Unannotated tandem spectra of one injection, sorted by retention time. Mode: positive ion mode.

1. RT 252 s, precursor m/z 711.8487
strong (>30%): 203.1023
medium (5-30%): 159.0954 191.1071 203.1599 204.1017 229.1417 233.1633 413.2017 508.2568 559.1663 567.1430 612.8098 613.8781 620.0548

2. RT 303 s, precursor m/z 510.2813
strong (>30%): 510.2833
medium (5-30%): 156.0777 186.1330 194.1391 194.9847 253.1363 321.9544 337.2002 338.2570 360.1999 412.2796 413.2864 430.2909 493.2668

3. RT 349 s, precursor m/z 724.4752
strong (>30%): 437.1940
medium (5-30%): 77.0174 171.1126 184.0722 185.0417 304.2914 373.2448 419.2523 423.2260 437.4395 438.2000 440.1985 454.4606 475.1761

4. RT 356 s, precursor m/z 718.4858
strong (>30%): 304.2847 305.2856
medium (5-30%): 184.0703 339.2500 341.2677 577.5193
weak (<5%): 122.0840 212.9421 257.2656 288.2993 435.1398 435.1889 437.1884 438.1036

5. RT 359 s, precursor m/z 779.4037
strong (>30%): 303.2288 304.2336
medium (5-30%): 128.8723 135.1227 281.2490 288.2883 298.2686 305.2301 307.2389 321.2504 339.3243 402.9301 437.1893 604.5510

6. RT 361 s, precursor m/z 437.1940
strong (>30%): 437.1934
medium (5-30%): 86.0608 118.8678 119.0853 135.0811 147.0774 239.1936 252.1821 303.1207 316.9273 333.2260 357.1957 400.3448 421.1960

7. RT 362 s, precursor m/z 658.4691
strong (>30%): 244.2636
medium (5-30%): 97.0654 245.2629 246.1483 246.2649 282.1688 288.2866 303.2313 339.2490 352.0860 353.2805 373.2333 437.1905 459.1170

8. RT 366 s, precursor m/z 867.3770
strong (>30%): 437.1968 453.1700
medium (5-30%): 337.2339 343.2435 395.2710 417.2370 454.1696 455.1718 461.4637 513.2043 524.1371 603.5421 604.5309 605.5436

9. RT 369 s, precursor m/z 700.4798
strong (>30%): 268.2627 286.2726
medium (5-30%): 123.9512 268.2969 269.2657 282.9920 287.2799 288.2876 288.3310 300.2584 387.1473 390.9741 437.1942 484.2231

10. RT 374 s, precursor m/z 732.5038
strong (>30%): 184.0723 316.3201 317.3214 318.2986 319.3037 437.1956
medium (5-30%): 109.1032 279.2326 300.2864 301.2926 337.2770 339.2527 385.1279 415.2003

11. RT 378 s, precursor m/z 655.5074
strong (>30%): 337.2350 339.2499 340.2538
medium (5-30%): 338.2406 437.1859
weak (<5%): 62.8852 184.0829 249.1920 336.2247 337.1563 337.2922 341.2502 359.2572 473.0766

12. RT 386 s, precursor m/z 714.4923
strong (>30%): 282.2800
medium (5-30%): 145.0738 184.0745 211.2055 215.0243 253.2630 265.2455 279.9906 283.2820 300.2885 316.3183 361.2264 437.1957 577.5161

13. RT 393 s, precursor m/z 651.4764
strong (>30%): 337.2350
medium (5-30%): 197.1334 215.1348 335.2267 336.2203 338.2383 338.3050 339.0971 339.1607 339.3131 352.1566 412.8620 437.1924 447.2934

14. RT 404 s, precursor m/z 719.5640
strong (>30%): 184.0739 577.5172
medium (5-30%): 44.9902 265.2612 269.0922 421.3288 422.9684 437.1937 438.1971 476.2774 521.4134 578.5210 579.5172 719.5671

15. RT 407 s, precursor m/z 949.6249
strong (>30%): 496.3409 497.3394
medium (5-30%): 104.1071 126.0872 184.0769 318.2737 349.0009 363.1830 421.3310 434.2652 493.3246 498.3415 518.3157 519.3163

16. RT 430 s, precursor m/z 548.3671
strong (>30%): 184.0736 321.2398
medium (5-30%): 106.0826 207.0973 209.0729 251.1619 291.2041 293.1842 310.3058 317.2117 328.1905 395.1988 475.2931 479.3294

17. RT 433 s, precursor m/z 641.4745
strong (>30%): 343.2215
medium (5-30%): 184.0695 188.0940 196.0916 264.2710 282.2751 310.3136 322.2397 323.2513 331.1509 341.2031 343.1865 344.2264 345.2428

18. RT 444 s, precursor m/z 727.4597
strong (>30%): 727.4571
medium (5-30%): 133.0855 162.8600 165.0923 184.0718 191.1043 191.1511 238.1463 335.1265 337.3207 395.2462 427.3237 429.0240 606.3902

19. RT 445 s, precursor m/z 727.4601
strong (>30%): 184.0727 727.4590
medium (5-30%): 84.0425 97.1028 177.1154 204.0886 207.0661 310.3122 319.2229 387.2456 419.1896 432.2257 612.6040 724.4955

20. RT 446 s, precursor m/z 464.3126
strong (>30%): 184.0732 464.3079
medium (5-30%): 112.1137 147.0558 156.0753 164.9188 170.0717 180.0999 275.0927 331.2352 377.2010 390.7346 395.2110 462.3643

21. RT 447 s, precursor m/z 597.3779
strong (>30%): 301.1396 319.2238 595.3829
medium (5-30%): 184.0739 302.1478 317.1124 317.2136 319.1709 320.2266 321.2319
weak (<5%): 244.2187 315.1959 322.2389 330.3477

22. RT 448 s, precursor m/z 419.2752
strong (>30%): 419.2780
medium (5-30%): 104.1060 109.1012 110.0688 121.0660 138.0873 157.0603 160.1269 172.0658 182.0821 293.1552 353.2098 357.2448 377.2266

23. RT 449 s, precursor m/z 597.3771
strong (>30%): 301.1425 319.2250 320.2270 595.3806
medium (5-30%): 302.1420 317.1138 317.2059 321.2354 322.2461
weak (<5%): 169.8592 279.2334 318.2148 319.1703 441.1480

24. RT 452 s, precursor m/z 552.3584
strong (>30%): 552.3594
medium (5-30%): 51.9715 149.0198 170.0926 184.0743 254.1435 258.2750 277.1376 277.2175 287.1676 301.1426 368.1400 451.2423 522.4270

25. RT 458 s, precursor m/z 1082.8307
strong (>30%): 782.5630 783.5663
medium (5-30%): 104.1179 250.1341 512.2213 632.9953 746.7973 756.5689 778.5194 779.5387 780.5483 781.6164 783.6518 784.5813

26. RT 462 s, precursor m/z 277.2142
strong (>30%): 121.0285 149.0227
medium (5-30%): 102.9774 111.0408 121.0976 126.9548 150.0267 152.0808 161.0994 167.0296 178.0943 193.0966 202.1641 235.1622

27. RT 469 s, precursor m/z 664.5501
strong (>30%): 321.2403 366.2996
medium (5-30%): 184.0731 264.2683 319.2256 322.2443 343.2202 363.2544 365.1692 365.2290 365.2710 367.3019 368.3034 628.6233

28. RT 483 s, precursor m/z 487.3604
strong (>30%): 487.3578
medium (5-30%): 98.9843 117.0328 125.0069 133.1016 136.1089 156.0832 184.0726 202.0396 226.2496 244.2652 399.2798 436.1561 442.9073

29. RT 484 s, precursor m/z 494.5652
strong (>30%): 494.5651
medium (5-30%): 48.0473 86.0940 134.0574 147.0437 169.1190 242.2816 267.1816 278.2105 315.2241 339.2272 413.3877 417.3864 437.3242

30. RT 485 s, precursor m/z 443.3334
strong (>30%): 443.3352
medium (5-30%): 79.0579 121.0623 126.0023 136.9985 142.9490 163.0452 169.0775 184.0712 197.1334 270.3163 311.3150 369.3340 394.8076

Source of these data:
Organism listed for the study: Homo sapiens
Instrument: maXis
Sample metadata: material: fermented food; food sample: FF5
Title: CF Sputum vs. Food
Tags: sputum
Accession: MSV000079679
